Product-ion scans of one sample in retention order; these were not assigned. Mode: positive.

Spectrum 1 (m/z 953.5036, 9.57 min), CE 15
  851.946|999
  953.494|864
  940.472|837
  859.260|725
  953.513|720
  949.195|627
  941.236|620
  941.427|590
  895.384|584
  864.331|563
  916.816|529
  941.564|517
  940.711|507
  120.082|504
  915.917|504
  949.367|492
  915.394|491
  938.000|480
  892.055|464
  855.107|462
  948.330|459
  129.103|449

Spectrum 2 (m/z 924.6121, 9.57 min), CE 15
  853.165|999
  850.359|893
  854.416|814
  918.696|781
  835.049|578
  915.214|547
  883.281|519
  895.208|500
  822.998|499
  876.141|472
  833.136|458
  787.051|456
  813.401|454
  904.336|445
  912.842|437
  911.612|435
  784.404|429
  922.648|414
  120.081|413
  910.352|412
  923.012|412
  715.672|408

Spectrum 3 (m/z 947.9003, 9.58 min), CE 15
  945.044|999
  922.099|989
  939.395|985
  934.553|934
  937.639|834
  921.449|790
  849.324|664
  869.947|660
  854.546|614
  809.703|560
  828.165|541
  84.080|533
  850.797|533
  904.203|529
  905.974|523
  885.348|521
  913.119|521
  881.306|519
  611.377|503
  870.655|495
  927.818|493
  934.029|493

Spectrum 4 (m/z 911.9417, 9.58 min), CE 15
  896.382|999
  893.979|967
  866.829|936
  881.543|922
  882.466|788
  749.336|781
  858.489|766
  840.045|753
  855.509|746
  837.639|708
  767.557|609
  864.662|591
  899.001|534
  886.079|530
  867.358|512
  909.489|486
  129.102|479
  855.944|470
  683.869|466
  805.641|457
  773.738|450
  873.606|448

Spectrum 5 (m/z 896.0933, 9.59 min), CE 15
  793.010|999
  820.836|826
  110.984|717
  358.751|706
  54.982|659
  828.820|651
  86.006|646
  860.926|620
  89.980|575
  816.528|541
  819.384|519
  878.665|465
  818.841|463
  791.109|439
  827.448|425
  873.303|423
  778.110|403
  110.945|376
  60.995|370
  835.665|361
  75.033|359
  841.097|357

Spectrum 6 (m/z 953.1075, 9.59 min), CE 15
  944.771|999
  951.233|660
  928.749|612
  897.578|604
  946.510|518
  937.846|506
  731.965|485
  913.262|482
  948.069|448
  891.608|444
  919.649|436
  903.321|425
  751.982|420
  815.876|410
  867.710|395
  940.873|391
  915.422|372
  950.120|369
  932.826|361
  929.012|347
  950.482|342
  927.847|324

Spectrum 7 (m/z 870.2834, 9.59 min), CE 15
  788.406|999
  746.081|969
  86.097|807
  129.102|707
  854.135|690
  745.412|663
  853.305|593
  790.998|572
  120.081|570
  831.326|554
  866.926|546
  825.724|518
  868.510|516
  707.142|514
  818.589|503
  844.813|470
  152.928|466
  846.177|453
  711.545|440
  858.745|440
  707.523|432
  810.045|415

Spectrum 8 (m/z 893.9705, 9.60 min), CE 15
  797.705|999
  836.295|757
  864.727|589
  830.432|548
  885.980|511
  872.460|499
  831.257|451
  877.668|414
  763.362|404
  883.054|397
  795.685|392
  120.081|388
  879.099|387
  884.330|383
  129.103|366
  881.342|353
  780.251|328
  858.279|317
  848.524|313
  883.155|313
  863.512|305
  838.752|298

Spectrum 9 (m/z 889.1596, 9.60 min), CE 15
  790.771|999
  770.138|606
  886.533|587
  824.795|560
  867.637|556
  870.742|512
  700.290|496
  842.499|440
  845.855|427
  816.685|426
  873.459|398
  797.038|383
  844.803|371
  830.218|363
  884.805|346
  828.446|344
  801.724|337
  873.109|314
  883.823|304
  865.647|298
  136.076|292
  887.062|292

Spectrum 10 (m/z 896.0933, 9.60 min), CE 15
  893.089|999
  751.542|951
  866.945|664
  886.717|626
  816.307|624
  809.746|609
  129.103|464
  847.592|459
  894.280|436
  879.105|434
  806.339|420
  843.096|415
  890.482|409
  868.021|367
  887.752|354
  893.524|342
  86.095|336
  795.143|322
  893.803|320
  818.419|318
  847.795|314
  413.769|304

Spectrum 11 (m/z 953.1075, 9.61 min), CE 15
  781.877|999
  898.928|993
  880.033|925
  944.205|682
  907.463|526
  953.098|504
  941.303|492
  939.693|431
  843.152|414
  874.553|404
  950.896|366
  937.431|363
  880.828|359
  853.592|350
  799.205|349
  129.103|347
  942.755|334
  945.378|330
  920.128|328
  863.580|324
  927.346|322
  795.190|320

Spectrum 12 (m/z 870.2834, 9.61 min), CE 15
  745.551|999
  129.102|755
  120.081|598
  750.369|576
  829.884|565
  739.644|556
  759.682|549
  793.505|547
  867.005|538
  801.100|522
  850.740|507
  159.093|470
  867.631|459
  804.296|454
  833.039|454
  760.798|421
  860.697|416
  788.705|394
  846.532|383
  787.009|381
  830.751|377
  827.304|372

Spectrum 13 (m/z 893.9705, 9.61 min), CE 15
  881.818|999
  825.457|938
  891.006|788
  878.714|772
  157.825|667
  890.899|659
  882.459|645
  889.876|633
  893.982|581
  822.709|557
  888.299|544
  800.048|532
  891.839|524
  804.170|510
  880.645|496
  717.438|490
  806.581|490
  741.262|480
  129.102|475
  879.704|452
  887.142|443
  885.596|438

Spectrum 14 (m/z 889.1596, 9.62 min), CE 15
  836.622|999
  823.950|857
  728.433|820
  884.992|785
  862.655|750
  651.213|555
  120.081|552
  863.634|539
  739.078|504
  136.077|464
  851.376|442
  847.473|437
  844.914|427
  791.091|420
  885.838|404
  754.612|391
  854.566|384
  859.265|383
  757.409|379
  815.810|378
  658.783|370
  738.734|369

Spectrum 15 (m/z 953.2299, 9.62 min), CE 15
  924.829|999
  907.059|889
  81.039|885
  839.942|783
  880.627|743
  932.712|693
  903.669|686
  922.510|657
  862.193|603
  781.799|569
  99.064|556
  950.136|549
  875.957|525
  927.805|523
  789.500|500
  857.158|475
  916.338|475
  924.995|470
  932.683|462
  931.710|458
  103.084|445
  883.687|442

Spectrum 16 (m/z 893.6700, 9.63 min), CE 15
  891.918|999
  860.802|879
  847.682|845
  890.773|799
  877.532|793
  885.501|759
  872.721|733
  836.837|727
  804.349|673
  891.665|664
  872.966|656
  859.728|620
  256.730|596
  887.716|573
  717.433|569
  884.993|525
  803.946|510
  120.080|504
  826.054|493
  872.782|493
  872.043|467
  880.966|461

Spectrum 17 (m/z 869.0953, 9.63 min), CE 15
  814.165|999
  867.304|952
  717.133|726
  854.352|691
  793.811|677
  828.824|654
  866.019|639
  746.216|635
  732.774|595
  120.081|543
  743.480|527
  859.324|525
  863.018|520
  773.352|483
  749.698|464
  836.527|460
  129.101|454
  858.156|445
  854.711|441
  84.081|437
  775.045|434
  737.733|432

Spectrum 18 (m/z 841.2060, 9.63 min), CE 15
  86.097|999
  129.102|808
  832.319|750
  764.377|703
  136.077|587
  110.073|585
  736.745|585
  84.044|561
  814.486|547
  772.040|545
  839.396|532
  159.093|512
  84.081|485
  732.367|484
  770.243|464
  800.257|459
  824.402|454
  687.365|448
  536.107|417
  812.654|417
  783.462|414
  831.646|404

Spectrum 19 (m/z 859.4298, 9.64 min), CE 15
  727.044|999
  853.347|825
  820.572|798
  802.422|784
  846.232|752
  774.566|610
  844.123|557
  129.103|511
  780.662|485
  844.782|472
  839.265|468
  762.861|455
  755.222|444
  754.391|432
  849.555|419
  698.231|395
  638.577|380
  120.082|372
  827.166|366
  855.669|363
  853.969|361
  767.898|350

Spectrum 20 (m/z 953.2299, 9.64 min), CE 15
  938.309|999
  950.597|634
  302.934|452
  862.427|450
  940.542|428
  892.751|400
  942.851|371
  943.463|362
  896.226|348
  846.258|345
  948.152|336
  939.989|318
  940.964|302
  136.076|287
  851.907|285
  915.115|282
  858.495|278
  772.917|274
  913.181|267
  944.504|264
  928.998|252
  877.444|247

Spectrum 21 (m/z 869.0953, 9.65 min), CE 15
  841.925|999
  818.327|835
  839.266|747
  789.118|677
  858.900|640
  788.965|635
  740.683|584
  815.174|582
  136.080|560
  120.081|524
  838.070|507
  854.014|500
  863.469|492
  86.097|466
  703.301|453
  840.799|451
  686.356|449
  866.784|432
  767.977|422
  823.869|410
  674.359|393
  817.440|378

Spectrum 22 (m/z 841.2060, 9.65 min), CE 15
  681.348|999
  719.760|936
  834.095|886
  772.419|878
  805.473|869
  86.096|860
  836.116|826
  120.080|732
  809.112|728
  780.846|681
  830.318|676
  129.102|675
  136.077|661
  70.065|600
  771.198|600
  794.856|589
  729.991|583
  792.696|554
  737.392|543
  803.279|531
  805.250|528
  838.969|525

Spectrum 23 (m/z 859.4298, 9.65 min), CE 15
  756.903|999
  776.802|904
  855.497|879
  814.380|807
  86.097|799
  848.460|777
  351.146|712
  802.325|712
  854.346|701
  789.431|690
  839.735|648
  129.103|635
  833.969|618
  777.258|599
  749.275|593
  794.373|587
  811.675|570
  844.871|557
  815.628|520
  800.316|506
  856.037|501
  640.507|492

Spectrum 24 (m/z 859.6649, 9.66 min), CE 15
  789.881|999
  353.962|812
  807.731|689
  206.971|650
  216.007|629
  832.813|624
  847.874|608
  828.224|554
  796.398|528
  840.031|512
  809.224|490
  769.077|487
  772.779|471
  803.792|469
  306.695|450
  773.115|436
  206.792|432
  156.998|423
  730.930|422
  752.991|420
  820.429|394
  847.212|390

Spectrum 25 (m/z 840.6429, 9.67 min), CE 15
  786.921|999
  823.547|962
  735.561|950
  129.103|937
  790.187|769
  120.080|718
  830.436|699
  807.896|645
  833.161|637
  815.586|578
  772.421|571
  765.683|569
  830.798|549
  806.565|545
  787.836|535
  86.097|530
  746.655|520
  793.971|518
  729.801|436
  753.774|415
  809.504|415
  705.343|409

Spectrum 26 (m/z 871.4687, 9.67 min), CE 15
  863.433|999
  776.222|945
  861.991|815
  136.076|808
  834.591|742
  819.813|712
  799.186|650
  811.551|648
  818.414|579
  869.154|565
  779.103|556
  704.018|520
  802.282|516
  399.745|481
  826.788|460
  86.096|457
  844.390|448
  800.039|440
  731.575|420
  829.273|389
  757.180|365
  709.868|363

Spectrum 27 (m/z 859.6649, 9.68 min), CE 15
  760.123|999
  120.082|943
  629.908|894
  841.480|834
  848.991|824
  834.429|795
  762.395|780
  136.077|764
  855.126|714
  129.102|707
  788.049|666
  844.205|657
  799.292|635
  836.677|619
  848.967|584
  853.816|578
  778.625|546
  84.080|499
  813.027|486
  596.171|455
  786.252|455
  817.837|449

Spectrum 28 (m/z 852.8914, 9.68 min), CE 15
  686.666|999
  813.164|974
  828.661|952
  791.017|918
  814.960|918
  698.759|856
  791.823|731
  837.062|731
  811.148|691
  849.287|644
  826.470|629
  755.532|625
  780.554|622
  120.081|600
  849.837|593
  689.185|582
  712.048|576
  767.534|570
  805.020|570
  243.730|566
  756.420|557
  769.114|526

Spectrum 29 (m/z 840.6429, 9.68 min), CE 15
  833.165|999
  723.776|971
  836.644|943
  84.081|922
  798.786|915
  811.344|894
  839.079|839
  748.371|827
  831.321|827
  809.927|820
  831.744|806
  802.387|785
  129.101|779
  764.225|704
  811.090|697
  839.096|678
  834.430|672
  837.982|662
  764.448|640
  730.621|637
  838.399|633
  766.381|605

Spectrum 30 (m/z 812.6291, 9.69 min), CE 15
  790.439|999
  129.103|950
  787.814|939
  723.381|852
  767.940|835
  772.683|783
  787.300|779
  803.681|774
  110.071|770
  503.489|748
  120.081|731
  136.078|725
  800.982|722
  619.289|680
  796.007|679
  787.830|660
  771.542|636
  761.529|579
  810.623|575
  733.391|566
  624.638|549
  758.183|549

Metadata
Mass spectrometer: Waters SYNAPT G2-S
